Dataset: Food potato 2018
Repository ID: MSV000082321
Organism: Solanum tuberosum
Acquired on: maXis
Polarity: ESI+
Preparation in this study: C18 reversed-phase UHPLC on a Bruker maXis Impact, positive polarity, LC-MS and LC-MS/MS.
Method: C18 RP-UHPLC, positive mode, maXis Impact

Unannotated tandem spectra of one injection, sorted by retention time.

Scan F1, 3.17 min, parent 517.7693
Peak m/z;relative abundance (%)
84.079;16
86.094;45
110.069;17
120.078;46
129.098;100
136.072;20
147.042;16
152.103;10
169.130;33
171.109;15
185.161;18
187.138;17
197.126;11
199.103;10
215.134;14
226.114;11
294.173;21
317.057;90
318.061;17
331.117;12
370.160;13
490.293;10

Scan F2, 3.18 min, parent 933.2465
Peak m/z;relative abundance (%)
317.059;100
318.062;19
319.064;3
479.108;19
480.111;5
771.197;19
772.200;8
773.204;2
933.247;13

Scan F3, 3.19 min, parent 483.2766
Peak m/z;relative abundance (%)
70.064;11
102.052;9
126.051;17
129.099;39
144.062;11
157.094;7
169.129;100
170.132;9
171.072;16
189.083;19
197.124;48
199.066;10
226.149;47
231.165;9
296.118;10
317.057;14
325.217;9
328.215;54
329.219;10
353.212;9
422.266;7
456.308;7

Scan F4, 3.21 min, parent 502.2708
Peak m/z;relative abundance (%)
110.068;21
120.077;43
129.099;37
153.098;16
159.074;26
169.057;33
169.129;100
175.115;51
187.067;40
197.124;73
199.140;17
219.143;35
224.096;32
247.137;26
257.154;33
274.180;23
296.189;33
358.718;33
359.220;22
404.220;23
421.246;54
422.248;16

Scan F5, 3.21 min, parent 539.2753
Peak m/z;relative abundance (%)
70.064;4
84.078;11
86.095;19
129.099;18
136.072;100
137.075;10
157.104;4
169.130;6
189.118;14
197.100;6
226.112;4
227.099;4
237.118;5
240.136;4
249.154;8
268.135;4
277.147;3
285.158;4
370.245;3
398.242;4
450.274;4
512.281;4

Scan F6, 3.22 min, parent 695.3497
Peak m/z;relative abundance (%)
86.094;3
102.053;2
129.099;5
136.073;4
147.040;5
183.110;2
222.107;36
223.108;4
226.112;2
233.124;2
293.178;18
294.183;6
317.057;17
318.065;4
318.106;2
457.223;4
458.229;2
513.298;3
531.303;4
692.348;4
693.343;3
695.349;100

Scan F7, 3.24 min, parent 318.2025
Peak m/z;relative abundance (%)
72.079;10
73.082;2
84.079;34
86.093;6
91.051;2
101.106;3
110.066;4
119.045;4
120.078;4
129.098;100
130.102;4
136.072;59
137.076;8
147.040;5
152.137;2
197.161;7
214.185;3
224.171;8
235.139;3
270.176;4
275.133;3
292.159;4

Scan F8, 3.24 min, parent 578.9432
Peak m/z;relative abundance (%)
84.078;6
86.094;7
101.068;8
110.068;27
120.077;44
128.104;10
129.099;30
136.072;14
147.073;6
165.099;13
173.124;100
174.128;8
175.115;13
183.144;10
201.118;14
216.093;8
244.087;11
276.128;11
326.162;6
391.151;14
392.155;5
516.241;8

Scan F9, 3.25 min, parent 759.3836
Peak m/z;relative abundance (%)
129.098;38
136.073;11
147.039;31
147.073;19
167.029;13
183.144;8
227.097;21
246.137;16
317.058;25
326.164;28
335.070;16
340.179;14
341.139;11
358.163;17
556.308;11
636.820;8
637.320;10
686.356;14
701.815;19
702.319;14
736.385;9
759.383;100

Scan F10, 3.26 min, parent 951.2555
Peak m/z;relative abundance (%)
111.041;3
147.040;72
148.043;7
167.029;37
168.032;3
209.039;60
210.042;6
213.086;4
231.096;2
257.074;3
275.084;8
293.095;67
294.098;11
317.058;36
318.061;6
335.068;100
336.071;18
337.073;3
359.067;5
377.078;3
479.107;6
771.196;4

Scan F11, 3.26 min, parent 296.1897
Peak m/z;relative abundance (%)
84.079;12
86.095;4
93.067;3
103.052;19
104.054;4
110.066;2
111.091;2
119.045;3
120.049;3
120.077;100
121.081;8
129.099;64
130.102;4
147.041;8
148.042;8
152.139;2
157.092;2
183.107;2
197.162;2
200.134;5
224.172;4
270.172;4

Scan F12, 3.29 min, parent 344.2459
Peak m/z;relative abundance (%)
72.079;30
86.094;100
87.097;4
100.073;1
120.077;1
132.097;8
133.104;1
157.167;1
185.160;99
186.163;9
213.153;11
214.156;1
231.164;20
232.168;1

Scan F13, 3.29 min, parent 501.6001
Peak m/z;relative abundance (%)
70.063;15
84.078;15
86.095;20
110.068;14
120.076;40
129.098;100
136.072;20
156.072;11
169.128;15
173.124;12
183.145;11
185.160;20
187.103;21
197.122;11
207.105;9
215.097;9
226.113;12
226.148;12
275.162;11
276.164;13
317.057;11
331.072;19

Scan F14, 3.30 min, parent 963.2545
Peak m/z;relative abundance (%)
147.040;7
293.094;7
294.099;1
317.057;100
318.060;17
319.063;3
331.072;2
349.085;1
479.107;17
480.111;4
801.205;15
802.207;7
803.209;2
963.254;10

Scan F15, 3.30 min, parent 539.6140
Peak m/z;relative abundance (%)
72.079;12
84.079;15
86.095;20
110.068;12
120.077;37
129.098;100
130.046;19
136.071;32
147.072;20
167.029;11
173.124;17
183.108;9
183.145;17
187.102;12
200.134;12
201.118;17
207.108;9
223.101;14
228.133;9
326.165;11
457.227;18
472.312;18

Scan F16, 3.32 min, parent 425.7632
Peak m/z;relative abundance (%)
70.063;36
86.093;30
110.068;12
120.077;12
129.098;90
157.093;85
158.094;10
169.129;100
170.133;10
183.145;59
185.087;44
197.123;51
211.139;25
226.149;78
227.152;12
231.164;26
254.144;15
325.214;9
328.214;72
329.215;10
353.213;12
394.271;10

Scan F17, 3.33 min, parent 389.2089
Peak m/z;relative abundance (%)
84.078;6
86.095;34
110.068;7
112.084;3
120.076;8
129.098;11
132.079;5
136.071;3
141.097;4
144.078;7
146.055;31
147.059;4
155.115;3
157.129;43
158.130;3
159.088;19
170.056;4
185.121;3
188.065;100
189.068;10
200.134;2
205.091;15

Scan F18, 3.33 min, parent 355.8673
Peak m/z;relative abundance (%)
84.079;60
86.094;19
110.067;14
113.068;22
119.046;9
120.076;8
129.097;100
132.098;6
136.071;38
139.081;9
141.100;5
161.069;10
163.033;20
169.091;9
181.091;7
186.118;10
191.076;12
224.116;6
226.113;14
270.175;6
271.132;5
292.159;7

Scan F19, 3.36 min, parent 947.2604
Peak m/z;relative abundance (%)
147.039;2
293.095;3
301.063;2
317.058;4
331.073;100
332.076;19
333.079;3
479.106;1
493.122;18
494.126;5
785.211;16
786.214;8
787.217;2
919.465;2
919.968;2
947.260;11

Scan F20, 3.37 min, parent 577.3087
Peak m/z;relative abundance (%)
84.079;16
86.094;17
120.078;18
129.099;100
130.046;25
147.073;36
183.145;14
185.160;39
187.103;23
207.108;14
215.098;13
276.165;19
302.128;13
326.165;26
341.138;14
358.165;23
456.272;14
485.225;12
491.251;18
502.288;15
570.313;74
571.315;24

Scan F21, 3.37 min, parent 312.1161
Peak m/z;relative abundance (%)
89.036;3
117.030;25
118.035;2
134.033;3
145.024;100
145.062;1
146.028;6
149.055;19
150.058;2
162.048;1
177.050;91
178.053;6

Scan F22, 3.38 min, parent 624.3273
Peak m/z;relative abundance (%)
86.094;3
129.098;2
136.072;17
137.075;2
189.119;4
249.153;3
277.148;1
331.944;1
393.962;2
399.209;3
399.710;1
413.967;2
415.962;2
434.744;1
448.742;2
455.977;2
475.983;3
477.978;4
539.993;11
540.996;2
558.004;4
622.015;100

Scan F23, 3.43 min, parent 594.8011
Peak m/z;relative abundance (%)
70.065;4
84.079;3
85.026;4
86.095;5
87.054;3
110.070;3
120.077;8
129.099;25
136.073;8
157.095;4
169.130;7
197.123;6
201.120;5
271.134;5
287.050;100
288.053;13
425.207;3
463.289;5
486.247;6
503.283;7
539.249;5
594.801;4

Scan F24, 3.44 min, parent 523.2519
Peak m/z;relative abundance (%)
86.094;28
110.069;39
115.084;13
120.078;100
129.100;35
136.072;22
189.120;14
193.105;16
204.073;13
221.100;16
226.114;27
229.111;24
233.161;12
285.095;31
308.129;16
354.118;14
372.126;34
421.211;12
457.215;27
467.197;26
485.209;73
486.211;21

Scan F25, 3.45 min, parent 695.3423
Peak m/z;relative abundance (%)
129.100;47
130.047;20
147.074;51
183.146;62
185.052;18
202.079;16
211.141;19
213.047;14
230.073;78
246.140;21
276.165;19
326.166;100
327.124;35
327.168;19
425.234;14
491.253;14
502.289;24
555.233;15
580.810;59
581.312;44
581.815;15
590.320;18

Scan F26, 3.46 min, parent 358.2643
Peak m/z;relative abundance (%)
86.094;100
87.098;7
110.070;9
115.036;7
120.079;13
123.113;5
129.098;13
132.099;7
143.091;9
145.024;31
149.057;6
159.064;9
163.034;6
164.040;7
177.052;61
199.177;41
200.178;6
202.104;9
216.120;21
245.179;12
253.163;13
313.223;5

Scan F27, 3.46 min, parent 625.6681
Peak m/z;relative abundance (%)
86.096;6
110.069;6
120.079;11
129.100;17
136.073;8
156.074;5
187.103;3
215.099;4
261.118;4
269.158;3
393.963;5
413.970;4
415.964;4
455.980;4
475.987;5
477.980;7
539.997;18
540.999;9
558.009;7
622.018;100
623.021;96
624.026;18

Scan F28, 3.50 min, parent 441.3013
Peak m/z;relative abundance (%)
70.065;1
72.080;3
86.095;27
87.098;2
116.068;39
117.072;3
185.162;100
186.165;11
213.156;58
214.159;6
229.151;28
230.154;3
269.120;1
326.239;3

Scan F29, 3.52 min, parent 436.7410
Peak m/z;relative abundance (%)
70.064;2
72.080;5
84.080;2
86.095;31
110.069;1
116.068;45
120.078;4
129.099;7
130.048;2
136.073;2
183.146;2
185.161;100
188.068;1
191.078;1
207.109;2
213.156;55
223.165;2
226.115;2
229.151;27
269.120;5
286.146;3
326.239;2

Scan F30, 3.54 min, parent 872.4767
Peak m/z;relative abundance (%)
129.101;47
147.042;17
147.073;12
185.162;14
213.159;13
229.151;11
233.098;8
245.180;8
293.099;11
317.062;11
326.171;8
441.300;10
456.274;10
477.271;9
570.316;14
736.392;11
750.414;10
766.905;10
868.496;67
869.500;100
870.497;33
872.477;89

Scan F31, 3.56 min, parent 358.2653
Peak m/z;relative abundance (%)
86.095;100
87.099;5
110.070;1
120.079;2
129.099;2
132.100;5
199.177;43
200.180;4
227.173;4
245.181;15

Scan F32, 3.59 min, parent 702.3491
Peak m/z;relative abundance (%)
129.099;37
130.047;18
147.073;51
183.145;55
185.052;18
202.078;16
211.140;16
230.072;79
246.139;17
276.165;18
298.134;14
326.165;100
327.123;33
327.167;17
491.253;17
502.289;23
555.230;21
587.816;52
588.316;45
588.819;13
590.318;15
649.353;15

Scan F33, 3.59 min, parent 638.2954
Peak m/z;relative abundance (%)
123.041;5
129.099;3
136.074;2
165.051;4
221.124;3
222.108;100
223.111;13
236.122;10
293.180;95
294.183;20
295.188;2
310.207;2
396.222;8
396.724;3
456.240;96
457.236;39
458.233;8
472.279;4
474.251;100
475.254;30
476.257;4
638.295;43

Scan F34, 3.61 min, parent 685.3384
Peak m/z;relative abundance (%)
86.094;5
129.099;2
136.072;32
137.074;3
182.076;2
199.175;8
200.134;4
227.170;4
228.128;4
233.086;12
250.112;12
261.081;12
278.107;100
279.110;17
295.157;4
341.210;3
346.168;8
363.194;3
391.188;39
392.191;9
459.251;4
504.270;4

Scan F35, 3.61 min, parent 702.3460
Peak m/z;relative abundance (%)
70.064;23
86.094;25
129.099;77
130.046;26
147.073;50
183.144;50
185.051;21
187.139;27
201.117;23
230.070;66
233.123;26
246.138;20
326.163;100
327.120;23
344.151;40
363.183;27
398.695;22
502.286;22
587.812;46
588.315;33
611.311;29
649.345;22

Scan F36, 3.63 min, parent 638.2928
Peak m/z;relative abundance (%)
70.064;20
86.094;30
120.077;24
129.098;92
136.072;32
140.068;28
159.087;31
185.087;16
187.139;19
195.070;28
203.098;23
216.092;17
222.108;58
293.178;59
396.220;100
396.723;34
425.228;18
428.165;21
456.240;48
457.235;19
474.245;50
638.291;26

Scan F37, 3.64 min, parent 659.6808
Peak m/z;relative abundance (%)
70.064;15
86.094;29
110.068;25
120.078;29
129.098;39
141.098;35
169.093;54
169.128;44
183.144;52
197.124;26
211.139;100
212.142;16
262.112;30
310.204;29
316.157;32
323.084;15
430.198;51
431.198;14
529.265;23
556.283;19
556.616;16
659.684;29

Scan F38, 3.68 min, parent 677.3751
Peak m/z;relative abundance (%)
86.095;18
129.100;30
136.073;59
141.099;52
147.041;100
169.094;56
187.140;26
215.135;48
233.124;28
261.119;28
293.097;43
332.154;39
344.153;37
362.167;51
415.190;42
433.201;63
434.205;24
475.247;17
518.290;25
528.273;18
546.282;30
677.376;78

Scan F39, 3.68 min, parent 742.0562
Peak m/z;relative abundance (%)
70.064;4
129.099;8
157.094;5
169.130;7
183.145;7
185.090;4
197.125;7
211.140;7
274.098;6
300.113;13
371.150;9
425.232;10
454.185;8
472.198;9
472.280;100
473.283;26
474.284;4
585.279;5
704.026;9
704.362;10
704.696;7
742.055;24

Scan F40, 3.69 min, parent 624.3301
Peak m/z;relative abundance (%)
86.095;6
120.078;17
129.100;12
166.083;32
183.146;6
185.162;17
187.105;9
207.110;7
213.157;5
253.114;30
254.117;5
326.166;17
341.141;5
358.168;7
448.242;10
448.743;6
456.275;5
539.999;12
558.008;5
570.317;16
571.319;5
622.020;100

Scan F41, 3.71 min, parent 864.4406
Peak m/z;relative abundance (%)
86.094;15
110.069;15
129.101;12
136.074;14
185.162;64
199.103;27
213.157;94
214.158;16
227.099;55
326.166;31
326.240;27
385.249;15
556.310;18
563.208;20
701.826;100
702.324;78
702.827;34
758.370;30
758.861;29
759.368;16
799.392;13
864.442;32

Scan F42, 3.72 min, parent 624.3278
Peak m/z;relative abundance (%)
120.078;2
129.099;2
166.083;2
185.160;2
187.103;1
253.114;2
326.165;1
331.947;1
351.953;1
393.964;2
413.970;2
415.964;1
455.979;2
475.985;3
477.980;5
539.995;12
540.998;1
558.007;4
570.316;1
622.017;100

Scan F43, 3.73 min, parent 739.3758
Peak m/z;relative abundance (%)
70.064;5
86.095;10
120.078;6
129.099;18
175.105;5
185.089;6
187.140;14
197.124;27
199.104;5
201.119;6
215.135;13
229.115;5
263.134;100
264.137;16
298.170;17
415.313;7
429.292;5
472.280;9
633.983;5
634.318;6
713.336;11
713.841;8

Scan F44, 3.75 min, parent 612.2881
Peak m/z;relative abundance (%)
70.064;7
84.078;5
86.095;5
120.078;7
129.098;14
169.093;4
199.176;4
214.114;6
227.170;3
230.071;5
240.128;4
244.123;3
263.133;100
264.136;19
329.140;10
355.153;4
359.113;4
373.163;5
458.177;4
488.190;7
504.273;4
602.230;5

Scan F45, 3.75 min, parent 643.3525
Peak m/z;relative abundance (%)
84.079;12
86.094;42
120.078;19
129.099;100
130.046;23
147.072;44
157.129;51
185.124;71
200.135;14
201.118;27
229.112;16
276.164;21
298.132;13
298.206;36
326.164;22
358.165;16
491.251;17
502.288;21
503.290;13
570.307;12
590.315;16
640.386;12

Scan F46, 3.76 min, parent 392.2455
Peak m/z;relative abundance (%)
84.079;4
86.095;51
87.099;5
120.077;100
166.085;6
199.176;25
200.041;7
233.161;20
272.058;5
279.034;4
279.162;7

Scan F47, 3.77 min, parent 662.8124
Peak m/z;relative abundance (%)
70.064;5
84.079;3
86.094;4
120.078;5
128.104;3
129.099;7
173.125;42
174.128;4
201.119;12
230.072;7
240.131;3
263.134;100
264.137;17
315.159;3
355.153;3
359.113;7
373.165;3
430.185;4
488.192;3
504.273;3
559.223;3
602.231;7

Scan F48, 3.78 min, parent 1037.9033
Peak m/z;relative abundance (%)
110.069;10
120.078;9
130.062;10
159.088;20
175.104;12
221.099;62
222.102;7
249.093;90
250.095;13
263.134;7
292.135;7
320.130;34
435.154;88
435.212;9
436.156;18
1019.144;10
1019.399;8
1019.642;9
1033.399;7
1033.646;11
1033.900;7
1037.903;100

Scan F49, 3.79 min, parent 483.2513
Peak m/z;relative abundance (%)
72.081;5
110.069;9
119.048;6
120.078;100
121.081;11
129.100;33
136.071;13
143.114;5
145.045;5
157.132;8
159.087;7
166.083;15
173.123;8
187.103;6
191.114;81
192.119;11
219.108;26
219.144;9
228.133;7
265.147;10
317.061;6
338.207;6

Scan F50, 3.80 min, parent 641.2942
Peak m/z;relative abundance (%)
70.064;5
84.079;3
86.095;4
120.079;4
129.100;10
143.115;21
171.110;9
226.115;4
231.057;3
244.125;6
263.135;100
264.138;18
286.136;3
341.141;2
346.083;4
359.151;5
401.161;3
456.165;3
474.176;5
516.185;3
571.191;3
589.201;8

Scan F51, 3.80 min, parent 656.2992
Peak m/z;relative abundance (%)
70.064;7
84.080;3
86.096;4
120.078;6
129.100;15
136.073;3
166.083;4
173.125;47
174.129;5
201.120;15
226.115;3
244.125;7
263.135;100
264.138;17
309.106;3
316.146;3
346.083;3
359.150;4
456.166;3
474.180;8
571.190;5
589.201;11

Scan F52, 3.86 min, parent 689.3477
Peak m/z;relative abundance (%)
120.078;100
121.081;11
129.099;21
150.055;42
185.161;33
187.105;14
207.109;67
208.113;11
213.156;16
235.103;32
284.120;11
297.122;59
298.124;11
326.166;32
358.166;11
384.153;13
448.240;32
448.742;17
532.284;13
570.316;38
571.316;12
683.325;18

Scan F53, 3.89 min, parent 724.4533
Peak m/z;relative abundance (%)
129.100;1
136.074;1
724.452;100

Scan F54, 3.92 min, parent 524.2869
Peak m/z;relative abundance (%)
84.080;3
85.028;7
86.093;6
102.053;2
109.027;2
110.069;2
120.079;6
127.036;3
129.054;5
129.101;4
136.073;5
145.047;6
147.060;3
159.090;2
163.058;2
183.146;2
263.133;9
398.336;100
399.340;35
400.341;6
453.733;4
454.240;2

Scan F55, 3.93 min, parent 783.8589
Peak m/z;relative abundance (%)
120.078;3
129.100;7
136.072;4
147.041;66
148.044;5
183.145;4
213.088;3
229.151;5
240.094;4
258.104;7
293.098;38
294.101;4
328.189;13
328.691;9
333.055;100
334.059;12
371.136;3
472.179;3
779.920;7
780.418;26
780.921;19
781.416;9

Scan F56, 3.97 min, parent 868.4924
Peak m/z;relative abundance (%)
85.028;1
114.089;1
129.052;1
147.062;1
253.192;2
254.194;1
271.200;1
414.331;1
850.486;1
851.481;1
866.477;28
868.493;100

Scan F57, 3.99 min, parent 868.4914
Peak m/z;relative abundance (%)
866.476;13
868.492;100

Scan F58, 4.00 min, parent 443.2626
Peak m/z;relative abundance (%)
71.048;1
85.027;4
129.051;3
147.062;2
396.319;1
398.335;100
399.338;32
400.342;4

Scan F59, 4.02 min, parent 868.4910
Peak m/z;relative abundance (%)
866.475;2
868.492;100

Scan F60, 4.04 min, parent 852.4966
Peak m/z;relative abundance (%)
850.480;2
852.497;100
